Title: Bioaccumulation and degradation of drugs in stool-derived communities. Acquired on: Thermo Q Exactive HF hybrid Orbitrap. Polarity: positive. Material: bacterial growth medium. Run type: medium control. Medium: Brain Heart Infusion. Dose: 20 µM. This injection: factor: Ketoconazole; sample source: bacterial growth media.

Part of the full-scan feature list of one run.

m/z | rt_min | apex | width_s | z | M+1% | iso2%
62.015 | 0.65 | 1.1e6 | 6 | - | - | -
157.046 | 0.66 | 2.5e6 | 6 | - | - | -
104.071 | 0.66 | 1.4e6 | 4 | - | - | -
324.876 | 0.66 | 1.0e6 | 5 | - | - | -
162.077 | 0.67 | 2.7e6 | 5 | - | - | -
146.060 | 0.67 | 2.4e6 | 5 | - | - | -
160.097 | 0.67 | 2.2e6 | 3 | - | - | -
273.181 | 0.67 | 1.5e6 | 6 | - | - | -
292.104 | 0.67 | 1.1e6 | 5 | - | - | -
273.950 | 0.68 | 3.9e6 | 5 | - | - | -
147.007 | 0.68 | 2.5e6 | 4 | - | - | -
225.124 | 0.68 | 1.2e6 | 4 | - | - | -
186.076 | 0.69 | 1.5e6 | 4 | - | - | -
221.968 | 0.69 | 1.3e6 | 8 | - | - | -
336.167 | 0.69 | 1.1e6 | 2 | - | - | -
378.039 | 0.69 | 9.3e5 | 4 | - | - | -
164.093 | 0.69 | 6.3e5 | 3 | - | - | -
339.137 | 0.69 | 2.2e6 | 5 | - | - | -
188.092 | 0.69 | 1.2e6 | 4 | - | - | -
83.017 | 0.69 | 9.8e5 | 3 | - | - | -
250.155 | 0.69 | 9.2e5 | 4 | - | - | -
139.087 | 0.69 | 7.3e5 | 2 | - | - | -
439.292 | 0.69 | 7.2e5 | 2 | - | - | -
218.139 | 0.70 | 4.7e6 | 5 | - | - | -
227.139 | 0.70 | 4.3e6 | 7 | - | - | -
138.091 | 0.70 | 3.6e6 | 9 | - | - | -
117.006 | 0.70 | 3.2e6 | 6 | - | - | -
149.071 | 0.70 | 2.8e6 | 5 | - | - | -
220.976 | 0.70 | 1.9e6 | 6 | - | - | -
108.045 | 0.70 | 1.3e6 | 5 | - | - | -
421.245 | 0.70 | 1.2e6 | 5 | - | - | -
402.075 | 0.70 | 7.8e5 | 2 | - | - | -
293.113 | 0.70 | 6.6e5 | 2 | - | - | -
96.045 | 0.70 | 5.7e5 | 3 | - | - | -
236.963 | 0.71 | 4.5e6 | 5 | - | - | -
128.514 | 0.71 | 2.7e6 | 5 | - | - | -
79.027 | 0.71 | 2.2e6 | 4 | - | - | -
301.118 | 0.71 | 1.1e6 | 5 | - | - | -
135.055 | 0.71 | 8.9e5 | 3 | - | - | -
239.139 | 0.71 | 8.6e5 | 7 | - | - | -
299.032 | 0.71 | 6.5e5 | 3 | - | - | -
201.976 | 0.71 | 5.5e5 | 4 | - | - | -
209.944 | 0.71 | 5.0e5 | 6 | - | - | -
78.825 | 0.71 | 1.9e6 | 3 | - | - | -
236.095 | 0.71 | 7.2e5 | 4 | - | - | -
307.165 | 0.71 | 3.6e5 | 4 | - | - | -
277.989 | 0.71 | 3.6e5 | 2 | - | - | -
127.058 | 0.72 | 7.7e5 | 2 | - | - | -
233.095 | 0.72 | 6.8e5 | 6 | - | - | -
358.234 | 0.72 | 5.8e5 | 7 | - | - | -
234.967 | 0.72 | 4.1e5 | 2 | - | - | -
207.186 | 0.72 | 2.0e6 | 6 | - | - | -
241.082 | 0.72 | 1.0e6 | 2 | - | - | -
260.999 | 0.72 | 5.9e5 | 6 | - | - | -
168.063 | 0.73 | 2.8e6 | 2 | - | - | -
229.155 | 0.73 | 1.9e6 | 5 | - | - | -
201.123 | 0.73 | 1.6e6 | 6 | - | - | -
263.999 | 0.73 | 1.3e6 | 2 | - | - | -
208.097 | 0.73 | 1.3e6 | 4 | - | - | -
111.021 | 0.73 | 1.1e6 | 10 | - | - | -
143.082 | 0.73 | 5.6e5 | 4 | - | - | -
147.092 | 0.73 | 5.4e5 | 5 | - | - | -
142.086 | 0.73 | 5.1e5 | 2 | - | - | -
194.081 | 0.73 | 4.8e5 | 5 | - | - | -
222.972 | 0.73 | 4.3e5 | 3 | - | - | -
173.129 | 0.74 | 4.1e6 | 8 | - | - | -
146.980 | 0.74 | 2.8e6 | 36 | - | - | -
128.071 | 0.74 | 2.3e6 | 6 | - | - | -
199.975 | 0.74 | 1.4e6 | 4 | - | - | -
331.915 | 0.74 | 9.9e5 | 3 | - | - | -
227.011 | 0.74 | 6.3e5 | 3 | - | - | -
140.996 | 0.74 | 6.3e5 | 18 | - | - | -
296.069 | 0.74 | 6.1e5 | 6 | - | - | -
301.176 | 0.74 | 5.6e5 | 3 | - | - | -
368.903 | 0.74 | 5.4e5 | 2 | - | - | -
278.015 | 0.74 | 5.4e5 | 2 | - | - | -
296.033 | 0.74 | 5.1e5 | 3 | - | - | -
259.128 | 0.74 | 3.4e5 | 4 | - | - | -
122.097 | 0.75 | 3.9e6 | 4 | - | - | -
235.181 | 0.75 | 2.0e6 | 3 | - | - | -
241.170 | 0.75 | 1.7e6 | 4 | - | - | -
370.234 | 0.75 | 1.3e6 | 8 | - | - | -
342.075 | 0.75 | 1.2e6 | 4 | - | - | -
309.156 | 0.75 | 9.1e5 | 8 | - | - | -
177.102 | 0.75 | 7.8e5 | 6 | - | - | -
218.976 | 0.75 | 6.9e5 | 6 | - | - | -
141.983 | 0.75 | 6.0e5 | 12 | - | - | -
237.123 | 0.75 | 5.5e5 | 5 | - | - | -
122.060 | 0.75 | 5.2e5 | 4 | - | - | -
442.000 | 0.75 | 4.1e5 | 4 | - | - | -
296.135 | 0.75 | 8.4e5 | 6 | - | - | -
133.286 | 0.75 | 6.0e5 | 4 | - | - | -
226.012 | 0.75 | 4.5e5 | 14 | - | - | -
266.082 | 0.76 | 4.4e6 | 3 | 2 | 27 | -
156.066 | 0.76 | 3.5e6 | 2 | - | - | -
267.080 | 0.76 | 2.7e6 | 3 | 2 | 17 | -
174.076 | 0.76 | 2.0e6 | 2 | - | - | -
132.787 | 0.76 | 9.6e5 | 4 | - | - | -
301.048 | 0.76 | 8.7e5 | 5 | - | - | -
132.790 | 0.76 | 7.1e5 | 3 | - | - | -
439.133 | 0.76 | 6.6e5 | 3 | - | - | -
593.078 | 0.76 | 5.2e5 | 4 | - | - | -
196.058 | 0.76 | 5.0e5 | 2 | - | - | -
282.145 | 0.76 | 4.5e5 | 5 | - | - | -
133.289 | 0.76 | 4.5e5 | 3 | - | - | -
245.129 | 0.76 | 3.7e5 | 4 | - | - | -
213.102 | 0.77 | 1.0e6 | 5 | - | - | -
211.126 | 0.77 | 8.8e5 | 7 | - | - | -
198.113 | 0.77 | 8.1e5 | 11 | - | - | -
326.231 | 0.77 | 5.7e5 | 3 | - | - | -
480.159 | 0.77 | 4.1e5 | 2 | - | - | -
529.266 | 0.77 | 3.6e5 | 2 | - | - | -
267.043 | 0.77 | 3.6e5 | 4 | - | - | -
328.915 | 0.77 | 1.9e6 | 9 | 1 | 12 | 19
535.131 | 0.78 | 2.6e6 | 7 | 1 | 27 | 25
291.155 | 0.78 | 1.5e6 | 3 | - | - | -
317.030 | 0.78 | 9.9e5 | 5 | - | - | -
511.255 | 0.78 | 9.4e5 | 5 | - | - | -
305.900 | 0.78 | 5.1e5 | 5 | - | - | -
169.977 | 0.78 | 4.1e5 | 14 | - | - | -
202.108 | 0.78 | 3.9e5 | 4 | - | - | -
227.154 | 0.79 | 4.1e6 | 6 | 1 | 14 | -
325.228 | 0.79 | 2.7e6 | 7 | - | - | -
158.081 | 0.79 | 2.3e6 | 4 | - | - | -
159.113 | 0.79 | 1.4e6 | 6 | - | - | -
247.108 | 0.79 | 8.9e5 | 3 | - | - | -
223.988 | 0.79 | 7.4e5 | 13 | - | - | -
238.107 | 0.79 | 7.1e5 | 7 | - | - | -
252.123 | 0.79 | 6.9e5 | 5 | - | - | -
269.114 | 0.79 | 6.5e5 | 3 | - | - | -
212.092 | 0.79 | 6.0e5 | 10 | - | - | -
463.109 | 0.79 | 5.9e5 | 4 | - | - | -
288.134 | 0.79 | 5.3e5 | 6 | - | - | -
139.963 | 0.79 | 5.3e5 | 13 | - | - | -
184.097 | 0.79 | 5.2e5 | 6 | - | - | -
521.117 | 0.79 | 4.6e5 | 7 | - | - | -
142.991 | 0.79 | 3.7e5 | 14 | - | - | -
169.076 | 0.79 | 4.4e6 | 4 | - | - | -
205.170 | 0.79 | 4.2e6 | 6 | 1 | 15 | -
98.512 | 0.79 | 3.4e6 | 19 | - | - | -
138.995 | 0.79 | 3.0e6 | 16 | - | - | -
113.964 | 0.79 | 2.0e6 | 21 | - | - | -
200.996 | 0.79 | 1.2e6 | 14 | - | - | -
287.889 | 0.79 | 1.1e6 | 7 | - | - | -
81.026 | 0.79 | 9.6e5 | 2 | - | - | -
519.120 | 0.79 | 6.7e5 | 7 | - | - | -
261.145 | 0.79 | 6.5e5 | 5 | - | - | -
95.061 | 0.79 | 6.2e5 | 11 | - | - | -
235.108 | 0.79 | 5.8e5 | 8 | - | - | -
284.197 | 0.79 | 5.0e5 | 8 | - | - | -
211.144 | 0.79 | 4.3e5 | 13 | - | - | -
227.995 | 0.79 | 4.2e5 | 2 | - | - | -
113.071 | 0.79 | 3.4e5 | 8 | - | - | -
497.195 | 0.80 | 4.7e6 | 4 | 1 | 30 | 29
60.045 | 0.80 | 3.2e6 | 7 | - | - | -
176.092 | 0.80 | 2.4e6 | 2 | - | - | -
159.969 | 0.80 | 2.1e6 | 16 | - | - | -
180.102 | 0.80 | 1.0e6 | 4 | - | - | -
178.086 | 0.80 | 3.9e5 | 6 | - | - | -
111.056 | 0.80 | 3.8e5 | 5 | - | - | -
376.059 | 0.80 | 3.8e5 | 8 | - | - | -
236.053 | 0.80 | 3.6e5 | 5 | - | - | -
339.155 | 0.80 | 3.6e5 | 3 | - | - | -
257.150 | 0.81 | 2.1e6 | 4 | 1 | 18 | -
180.990 | 0.81 | 1.9e6 | 17 | 1 | 8 | -
79.008 | 0.81 | 1.8e6 | 3 | - | - | -
97.969 | 0.81 | 1.1e6 | 15 | - | - | -
358.057 | 0.81 | 6.9e5 | 4 | - | - | -
194.104 | 0.81 | 6.7e5 | 4 | - | - | -
70.066 | 0.81 | 6.5e5 | 10 | - | - | -
335.033 | 0.81 | 5.5e5 | 8 | - | - | -
280.181 | 0.81 | 5.3e5 | 6 | - | - | -
291.134 | 0.81 | 5.0e5 | 9 | - | - | -
455.287 | 0.81 | 4.9e5 | 4 | - | - | -
283.165 | 0.81 | 3.7e5 | 6 | - | - | -
473.117 | 0.81 | 3.5e5 | 5 | - | - | -
112.076 | 0.81 | 3.5e5 | 9 | - | - | -
185.097 | 0.81 | 4.4e6 | 4 | 1 | 10 | -
130.086 | 0.81 | 2.2e6 | 5 | - | - | -
110.065 | 0.81 | 2.0e6 | 4 | - | - | -
90.055 | 0.81 | 1.9e6 | 16 | - | - | -
186.981 | 0.81 | 1.6e6 | 17 | - | - | -
197.092 | 0.81 | 1.6e6 | 4 | - | - | -
321.070 | 0.81 | 1.4e6 | 4 | - | - | -
139.988 | 0.81 | 1.2e6 | 19 | - | - | -
441.271 | 0.81 | 1.1e6 | 4 | 1 | 24 | -
423.103 | 0.81 | 1.1e6 | 4 | - | - | -
280.043 | 0.81 | 9.2e5 | 4 | - | - | -
493.266 | 0.81 | 8.8e5 | 4 | - | - | -
255.134 | 0.81 | 8.4e5 | 6 | - | - | -
234.134 | 0.81 | 8.4e5 | 2 | - | - | -
210.113 | 0.81 | 8.2e5 | 6 | - | - | -
336.190 | 0.81 | 8.2e5 | 5 | - | - | -
425.973 | 0.81 | 7.7e5 | 5 | - | - | -
327.155 | 0.81 | 4.9e5 | 10 | - | - | -
285.145 | 0.81 | 4.7e5 | 9 | - | - | -
303.155 | 0.81 | 3.6e5 | 7 | - | - | -
298.054 | 0.81 | 3.6e5 | 3 | - | - | -
437.117 | 0.82 | 1.7e6 | 3 | 1 | 21 | -
168.113 | 0.82 | 1.4e6 | 4 | - | - | -
